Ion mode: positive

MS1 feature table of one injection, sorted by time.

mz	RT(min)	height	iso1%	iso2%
141.000	16.13	4.6e1	-	-
509.500	16.13	4.3e1	-	-
558.486	16.13	3.9e1	-	-
740.710	16.13	3.2e1	-	-
786.768	16.13	2.5e1	-	-
136.018	16.13	2.1e1	-	-
512.522	16.13	9.4e1	-	-
599.554	16.13	3.9e1	-	-
436.384	16.13	2.3e1	-	-
763.771	16.13	2.2e1	-	-
676.673	16.14	9.3e1	-	-
506.481	16.14	7.7e1	-	-
542.547	16.14	6.5e1	-	-
684.648	16.14	5.4e1	-	-
452.418	16.14	2.4e1	-	-
112.518	16.14	1.8e1	-	-
749.781	16.14	1.8e1	-	-
102.093	16.14	1.4e1	-	-
674.676	16.15	9.7e1	-	-
659.613	16.15	6.1e1	-	-
702.684	16.15	5.6e1	-	-
407.333	16.15	3.2e1	-	-
697.667	16.15	3.2e1	-	-
566.896	16.15	3.1e1	-	-
614.572	16.16	8.1e1	-	-
663.653	16.16	7.6e1	-	-
631.609	16.16	7.1e1	-	-
707.723	16.16	4.2e1	-	-
732.722	16.16	4.0e1	-	-
783.761	16.16	1.6e1	-	-
560.519	16.17	9.7e1	-	-
676.685	16.17	9.5e1	-	-
686.658	16.17	6.4e1	-	-
146.987	16.17	4.6e1	-	-
464.437	16.17	2.3e1	-	-
720.721	16.18	6.3e1	-	-
500.521	16.18	4.6e1	-	-
674.663	16.19	1.0e2	-	-
532.497	16.19	5.4e1	-	-
527.516	16.19	3.2e1	-	-
495.459	16.19	2.4e1	-	-
534.513	16.19	9.2e1	-	-
144.988	16.19	8.9e1	-	-
645.625	16.19	6.9e1	-	-
698.665	16.19	5.3e1	-	-
531.461	16.19	3.9e1	-	-
754.738	16.19	2.3e1	-	-
142.994	16.19	1.5e1	-	-
355.277	16.19	1.5e1	-	-
642.609	16.20	7.3e1	-	-
158.970	16.20	7.2e1	-	-
605.578	16.21	8.7e1	-	-
675.670	16.21	6.7e1	-	-
716.711	16.21	5.3e1	-	-
338.345	16.21	4.6e1	-	-
143.964	16.21	4.5e1	-	-
705.689	16.21	3.7e1	-	-
579.577	16.22	9.2e1	-	-
631.601	16.22	7.3e1	-	-
525.524	16.22	6.9e1	-	-
498.508	16.22	6.8e1	-	-
581.595	16.23	1.0e2	-	-
656.606	16.23	7.6e1	-	-
563.544	16.23	6.9e1	-	-
577.544	16.23	6.9e1	-	-
685.626	16.24	5.4e1	-	-
614.571	16.24	8.7e1	-	-
556.571	16.24	7.6e1	-	-
691.688	16.24	5.3e1	-	-
544.480	16.24	3.8e1	-	-
677.683	16.25	6.5e1	-	-
561.517	16.25	5.2e1	-	-
547.492	16.25	5.0e1	-	-
434.369	16.25	2.5e1	-	-
656.618	16.26	7.6e1	-	-
532.488	16.26	6.7e1	-	-
535.512	16.26	6.7e1	-	-
704.714	16.26	6.7e1	-	-
686.668	16.26	6.6e1	-	-
522.506	16.27	9.4e1	-	-
553.552	16.27	7.7e1	-	-
139.996	16.27	5.3e1	-	-
689.679	16.27	5.1e1	-	-
518.459	16.27	3.9e1	-	-
100.507	16.27	2.8e1	-	-
503.431	16.27	2.5e1	-	-
667.535	16.27	2.4e1	-	-
630.597	16.28	9.8e1	-	-
607.616	16.28	8.5e1	-	-
680.708	16.28	6.7e1	-	-
762.766	16.28	2.5e1	-	-
591.577	16.29	9.1e1	-	-
533.480	16.29	4.2e1	-	-
103.961	16.29	2.8e1	-	-
798.778	16.29	1.7e1	-	-
567.569	16.30	8.8e1	-	-
722.729	16.30	3.5e1	-	-
637.646	16.30	9.0e1	-	-
672.654	16.30	8.0e1	-	-
512.523	16.30	7.5e1	-	-
549.527	16.30	6.0e1	-	-
663.672	16.31	7.0e1	-	-
665.683	16.31	6.8e1	-	-
549.517	16.31	5.0e1	-	-
762.793	16.31	2.5e1	-	-
692.700	16.32	8.5e1	-	-
430.919	16.32	5.8e1	-	-
102.085	16.32	3.4e1	-	-
499.492	16.32	3.3e1	-	-
621.629	16.33	8.5e1	-	-
494.475	16.33	5.9e1	-	-
468.445	16.33	2.9e1	-	-
129.989	16.33	2.8e1	-	-
818.801	16.33	1.4e1	-	-
468.454	16.34	3.1e1	-	-
136.028	16.34	2.5e1	-	-
115.088	16.34	2.1e1	-	-
685.445	16.34	1.9e1	-	-
546.505	16.35	7.5e1	-	-
539.535	16.35	6.5e1	-	-
707.706	16.35	3.2e1	-	-
690.700	16.35	8.3e1	-	-
480.463	16.35	3.4e1	-	-
509.476	16.35	3.3e1	-	-
471.358	16.35	2.3e1	-	-
694.697	16.36	5.3e1	-	-
511.516	16.36	4.1e1	-	-
712.675	16.36	4.1e1	-	-
591.567	16.37	9.6e1	-	-
656.607	16.37	7.3e1	-	-
496.490	16.37	6.2e1	-	-
674.663	16.38	9.1e1	-	-
520.495	16.38	6.4e1	-	-
714.698	16.38	5.3e1	-	-
642.602	16.39	7.5e1	-	-
661.654	16.39	6.9e1	-	-
654.641	16.39	6.5e1	-	-
547.512	16.39	5.2e1	-	-
641.577	16.39	4.8e1	-	-
737.741	16.39	3.4e1	-	-
469.935	16.39	2.6e1	-	-
615.568	16.40	5.7e1	-	-
537.525	16.40	5.6e1	-	-
611.497	16.40	2.9e1	-	-
469.923	16.40	2.0e1	-	-
690.672	16.41	6.5e1	-	-
724.680	16.41	3.4e1	-	-
501.511	16.41	1.9e1	-	-
481.460	16.41	1.8e1	-	-
573.524	16.42	5.4e1	-	-
649.640	16.43	7.5e1	-	-
430.920	16.43	6.9e1	-	-
546.497	16.43	6.1e1	-	-
497.488	16.43	3.7e1	-	-
772.745	16.43	3.4e1	-	-
184.986	16.43	2.4e1	-	-
644.614	16.44	9.6e1	-	-
630.593	16.44	9.2e1	-	-
531.461	16.44	4.4e1	-	-
129.993	16.44	3.7e1	-	-
528.573	16.45	2.8e1	-	-
614.571	16.46	9.8e1	-	-
515.409	16.46	3.0e1	-	-
619.591	16.46	9.8e1	-	-
656.610	16.46	7.9e1	-	-
716.703	16.46	6.0e1	-	-
509.487	16.46	4.1e1	-	-
524.531	16.47	9.8e1	-	-
661.637	16.47	7.9e1	-	-
504.468	16.47	2.4e1	-	-
672.642	16.48	8.6e1	-	-
635.640	16.48	7.6e1	-	-
610.201	16.48	7.3e1	-	-
523.505	16.48	5.9e1	-	-
745.657	16.48	2.9e1	-	-
490.417	16.48	2.4e1	-	-
144.988	16.49	8.7e1	-	-
583.599	16.49	6.0e1	-	-
684.671	16.49	5.3e1	-	-
146.991	16.49	4.9e1	-	-
619.604	16.50	8.1e1	-	-
679.681	16.50	6.3e1	-	-
615.541	16.50	6.1e1	-	-
511.511	16.50	5.5e1	-	-
530.467	16.50	3.1e1	-	-
143.966	16.50	2.1e1	-	-
767.737	16.50	1.8e1	-	-
645.611	16.51	8.6e1	-	-
510.504	16.51	7.7e1	-	-
546.505	16.51	7.4e1	-	-
563.529	16.51	7.4e1	-	-
677.684	16.51	6.5e1	-	-
561.511	16.51	5.8e1	-	-
671.604	16.51	5.0e1	-	-
784.747	16.51	2.7e1	-	-
597.619	16.51	6.0e1	-	-
511.498	16.51	5.1e1	-	-
112.016	16.51	4.3e1	-	-
529.428	16.51	2.6e1	-	-
647.621	16.52	8.8e1	-	-
430.914	16.52	7.8e1	-	-
586.547	16.52	6.3e1	-	-
558.497	16.52	6.0e1	-	-
693.625	16.52	3.6e1	-	-
492.453	16.52	3.2e1	-	-
802.779	16.52	2.9e1	-	-
574.541	16.53	9.5e1	-	-
557.481	16.53	3.7e1	-	-
115.087	16.53	3.5e1	-	-
355.286	16.53	2.8e1	-	-
628.596	16.54	8.6e1	-	-
629.575	16.54	6.7e1	-	-
698.654	16.54	5.9e1	-	-
631.595	16.55	8.4e1	-	-
510.511	16.55	7.7e1	-	-
563.534	16.55	7.1e1	-	-
702.681	16.55	6.9e1	-	-
508.498	16.55	6.4e1	-	-
506.471	16.56	4.9e1	-	-
605.920	16.56	2.2e1	-	-
535.491	16.57	6.3e1	-	-
613.564	16.57	5.8e1	-	-
595.602	16.57	9.5e1	-	-
630.593	16.57	8.6e1	-	-
642.608	16.57	7.8e1	-	-
577.550	16.57	7.6e1	-	-
684.641	16.57	6.0e1	-	-
522.505	16.58	8.9e1	-	-
659.617	16.58	7.9e1	-	-
757.673	16.58	3.0e1	-	-
667.595	16.58	2.9e1	-	-
136.027	16.58	2.5e1	-	-
658.641	16.59	9.6e1	-	-
512.527	16.59	7.6e1	-	-
686.655	16.59	7.6e1	-	-
677.671	16.59	6.0e1	-	-
572.521	16.59	5.7e1	-	-
675.658	16.60	7.1e1	-	-
685.465	16.60	2.9e1	-	-
703.525	16.60	2.0e1	-	-
671.621	16.61	6.1e1	-	-
498.511	16.61	5.9e1	-	-
666.655	16.62	7.1e1	-	-
146.989	16.62	4.6e1	-	-
655.599	16.62	4.4e1	-	-
112.020	16.62	2.6e1	-	-
722.601	16.62	2.6e1	-	-
672.646	16.62	8.8e1	-	-
663.660	16.62	8.5e1	-	-
617.583	16.62	8.2e1	-	-
589.554	16.62	7.0e1	-	-
535.502	16.62	5.3e1	-	-
641.568	16.62	4.3e1	-	-
745.724	16.63	2.2e1	-	-
481.451	16.63	1.8e1	-	-
605.582	16.64	9.6e1	-	-
689.675	16.64	6.5e1	-	-
716.706	16.64	5.1e1	-	-
603.575	16.66	7.5e1	-	-
429.251	16.66	6.8e1	-	-
279.164	16.66	6.2e1	-	-
728.720	16.66	3.8e1	-	-
422.335	16.66	3.2e1	-	-
737.688	16.66	3.0e1	-	-
338.350	16.67	3.6e1	-	-
495.481	16.67	2.6e1	-	-
589.546	16.68	8.0e1	-	-
167.035	16.68	3.6e1	-	-
560.520	16.68	8.4e1	-	-
665.666	16.68	6.9e1	-	-
629.588	16.68	5.6e1	-	-
506.471	16.68	5.1e1	-	-
497.486	16.68	3.2e1	-	-
579.573	16.69	8.4e1	-	-
661.626	16.69	7.7e1	-	-
638.645	16.70	1.0e2	-	-
686.663	16.70	8.0e1	-	-
577.545	16.70	6.8e1	-	-
744.746	16.70	4.3e1	-	-
742.719	16.70	3.4e1	-	-
615.556	16.71	6.3e1	-	-
740.726	16.71	3.2e1	-	-
265.972	16.72	7.6e1	-	-
406.337	16.72	6.7e1	-	-
401.946	16.72	2.9e1	-	-
103.956	16.72	1.9e1	-	-
609.621	16.73	9.2e1	-	-
614.571	16.73	8.3e1	-	-
575.543	16.73	6.2e1	-	-
689.686	16.73	5.8e1	-	-
535.510	16.73	5.3e1	-	-
547.481	16.73	5.3e1	-	-
635.630	16.73	8.9e1	-	-
599.528	16.73	4.4e1	-	-
702.670	16.74	8.2e1	-	-
561.521	16.74	6.5e1	-	-
709.689	16.74	3.5e1	-	-
512.527	16.75	7.2e1	-	-
641.580	16.75	6.3e1	-	-
519.464	16.75	4.0e1	-	-
469.936	16.75	3.0e1	-	-
499.502	16.75	2.3e1	-	-
651.658	16.76	8.4e1	-	-
684.653	16.76	7.5e1	-	-
643.586	16.76	6.7e1	-	-
715.702	16.76	4.3e1	-	-
649.637	16.77	8.7e1	-	-
656.626	16.77	7.6e1	-	-
566.905	16.77	4.2e1	-	-
774.780	16.77	2.8e1	-	-
486.510	16.77	2.6e1	-	-
510.501	16.78	7.8e1	-	-
532.479	16.78	6.1e1	-	-
362.931	16.78	5.8e1	-	-
496.495	16.78	5.3e1	52	-
357.256	16.78	2.0e1	-	-
605.587	16.79	9.6e1	-	-
647.617	16.79	8.9e1	-	-
545.476	16.79	5.4e1	-	-
498.515	16.79	5.3e1	-	-
518.471	16.79	4.6e1	-	-
756.723	16.79	2.6e1	-	-
673.637	16.79	7.2e1	-	-
716.703	16.79	6.9e1	-	-
749.700	16.79	3.3e1	-	-
565.553	16.80	8.5e1	-	-
563.541	16.80	7.3e1	-	-
510.512	16.81	7.9e1	-	-
597.598	16.81	7.4e1	-	-
611.518	16.81	2.7e1	-	-
750.703	16.81	2.6e1	-	-
628.579	16.82	8.6e1	-	-
705.741	16.82	4.4e1	-	-
524.525	16.83	9.5e1	-	-
144.987	16.83	8.9e1	-	-
714.683	16.83	6.4e1	-	-
719.719	16.83	5.5e1	-	-
566.890	16.83	4.6e1	-	-
514.548	16.83	3.2e1	-	-
470.480	16.83	2.8e1	-	-
609.628	16.84	9.2e1	-	-
494.481	16.84	4.6e1	-	-
678.684	16.84	9.7e1	-	-
659.610	16.84	8.2e1	-	-
598.606	16.84	7.6e1	-	-
643.600	16.84	7.2e1	-	-
587.536	16.85	6.1e1	-	-
649.649	16.86	9.6e1	-	-
722.672	16.86	5.6e1	-	-
688.677	16.87	1.0e2	-	-
657.607	16.87	8.1e1	-	-
508.490	16.87	6.3e1	-	-
526.527	16.88	8.2e1	-	-
500.514	16.88	3.9e1	-	-
593.580	16.89	9.6e1	-	-
716.686	16.89	5.9e1	-	-
525.528	16.89	5.1e1	-	-
723.687	16.89	3.5e1	-	-
421.336	16.89	2.7e1	-	-
415.314	16.89	2.0e1	-	-
605.588	16.90	9.6e1	-	-
672.637	16.90	9.4e1	-	-
631.593	16.90	8.3e1	-	-
698.659	16.90	6.5e1	-	-
716.708	16.90	5.8e1	-	-
773.800	16.90	3.3e1	-	-
591.566	16.90	9.9e1	-	-
577.544	16.90	9.7e1	-	-
694.695	16.90	6.9e1	-	-
509.495	16.90	4.7e1	-	-
600.555	16.91	7.4e1	-	-
555.567	16.91	5.3e1	-	-
798.753	16.91	2.0e1	-	-
534.511	16.92	7.6e1	-	-
671.632	16.92	6.5e1	-	-
498.909	16.92	5.6e1	-	-
729.757	16.92	2.8e1	-	-
688.671	16.93	9.6e1	-	-
633.609	16.93	9.4e1	-	-
663.455	16.93	2.2e1	-	-
689.652	16.94	6.7e1	-	-
701.664	16.94	6.0e1	-	-
714.680	16.94	5.9e1	-	-
655.604	16.94	5.8e1	-	-
634.896	16.94	4.8e1	-	-
625.669	16.94	4.5e1	-	-
735.738	16.94	3.8e1	-	-
146.988	16.94	3.7e1	-	-
136.024	16.94	2.5e1	-	-
567.574	16.95	8.9e1	-	-
577.554	16.95	8.9e1	-	-
673.644	16.95	6.5e1	-	-
684.630	16.95	6.2e1	-	-
744.731	16.95	6.0e1	-	-
484.495	16.95	4.6e1	-	-
495.458	16.95	3.1e1	-	-
563.533	16.95	7.4e1	-	-
687.666	16.95	6.3e1	-	-
478.439	16.95	2.7e1	-	-
522.505	16.96	1.0e2	-	-
